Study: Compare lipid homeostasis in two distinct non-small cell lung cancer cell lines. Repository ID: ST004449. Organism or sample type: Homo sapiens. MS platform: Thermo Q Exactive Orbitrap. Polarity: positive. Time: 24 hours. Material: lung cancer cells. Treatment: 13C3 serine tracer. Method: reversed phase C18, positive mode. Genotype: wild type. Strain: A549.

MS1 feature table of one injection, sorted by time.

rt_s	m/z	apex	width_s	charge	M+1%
662	873.5452	7.2e5	6	1	43
662	915.5827	7.2e5	6	-	-
662	951.8191	7.1e5	25	-	-
662	1027.2919	4.3e5	34	-	-
662	806.4933	3.9e5	11	-	-
662	919.5265	3.6e5	6	-	-
662	883.7642	3.5e5	11	-	-
662	662.5709	3.4e5	9	-	-
662	636.4957	3.3e5	7	-	-
662	884.6063	2.9e5	3	-	-
662	532.4643	2.9e5	10	-	-
662	990.4873	2.8e5	4	-	-
662	344.9838	2.5e5	6	-	-
662	899.8862	2.3e5	9	-	-
662	563.5389	2.1e5	4	-	-
663	497.3808	2.8e6	15	-	-
663	784.5097	2.2e6	14	1	80
663	877.8034	2.0e6	41	-	-
663	489.4144	1.8e6	101	-	-
663	957.5425	1.1e6	6	1	64
663	268.9978	5.8e5	19	-	-
663	927.8147	4.2e5	20	-	-
663	807.4947	3.7e5	9	-	-
663	751.5075	3.4e5	6	-	-
663	261.0874	3.3e5	14	-	-
663	329.1931	2.7e5	15	-	-
664	457.3881	1.9e6	92	-	-
664	809.5035	1.2e6	12	-	-
664	883.5182	7.7e5	9	-	-
664	833.5105	4.5e5	11	-	-
664	697.5886	4.2e5	11	-	-
664	528.4981	3.8e5	4	-	-
664	883.8331	3.7e5	28	-	-
664	575.3584	3.3e5	16	-	-
664	866.5299	3.3e5	7	-	-
664	672.5395	3.1e5	17	-	-
664	938.5699	2.8e5	3	-	-
664	576.3597	2.1e5	6	-	-
665	835.5239	2.7e6	12	1	70
665	447.3461	1.9e6	6	1	30
665	811.5269	1.4e6	13	-	-
665	469.3280	1.2e6	5	1	28
665	689.4936	1.1e6	11	-	-
665	833.5714	1.0e6	19	-	-
665	662.5109	8.7e5	6	1	40
665	736.4895	8.5e5	5	1	40
665	858.5216	7.5e5	9	-	-
665	733.4514	5.4e5	5	-	-
665	984.8778	5.1e5	41	-	-
665	590.4555	4.6e5	5	-	-
665	832.5055	4.4e5	12	-	-
665	828.6179	3.6e5	10	-	-
665	360.1491	3.5e5	42	-	-
665	887.8465	3.4e5	14	-	-
665	397.3099	3.3e5	10	-	-
665	945.5419	2.8e5	10	-	-
665	1283.8484	2.7e5	3	-	-
665	992.0194	2.5e5	4	-	-
665	834.5237	2.6e6	11	-	-
665	793.5591	2.3e6	13	-	-
665	553.3889	2.1e6	6	1	39
665	859.5189	1.8e6	10	1	52
665	810.4774	7.9e5	9	1	61
665	768.4926	7.0e5	11	1	43
665	710.4724	6.4e5	9	-	-
665	901.5779	6.3e5	15	-	-
665	1486.8730	4.6e5	6	1	110
665	856.5074	4.3e5	10	-	-
665	694.4802	4.2e5	6	-	-
665	723.7077	4.1e5	4	-	-
665	852.5347	3.8e5	8	-	-
665	1281.8402	3.8e5	7	-	-
665	761.6691	2.8e5	9	-	-
665	327.0074	2.6e5	4	-	-
666	627.2865	2.1e6	5	1	27
666	724.7033	1.5e6	6	1	52
666	881.7568	8.8e5	15	-	-
666	647.6426	7.8e5	6	1	59
666	632.2421	5.0e5	5	-	-
666	1464.8921	4.4e5	6	1	109
666	884.5253	3.9e5	10	-	-
666	900.5626	3.3e5	11	-	-
666	698.5913	3.2e5	8	-	-
666	384.3252	3.2e5	9	-	-
666	886.8431	2.7e5	10	-	-
667	475.3989	2.7e6	96	-	-
667	743.6762	1.9e6	6	-	-
667	686.5101	1.3e6	6	1	34
667	618.5530	1.2e6	14	-	-
667	758.7120	1.2e6	7	1	64
667	723.5763	9.4e5	5	1	51
667	750.5648	6.4e5	5	-	-
667	881.5038	3.7e5	8	-	-
667	734.4728	3.7e5	4	-	-
667	992.5163	3.6e5	5	-	-
667	952.8222	3.4e5	6	-	-
667	648.5767	3.3e5	11	-	-
667	284.2942	3.0e5	10	-	-
668	688.4903	2.9e6	10	-	-
668	712.4906	2.0e6	6	1	41
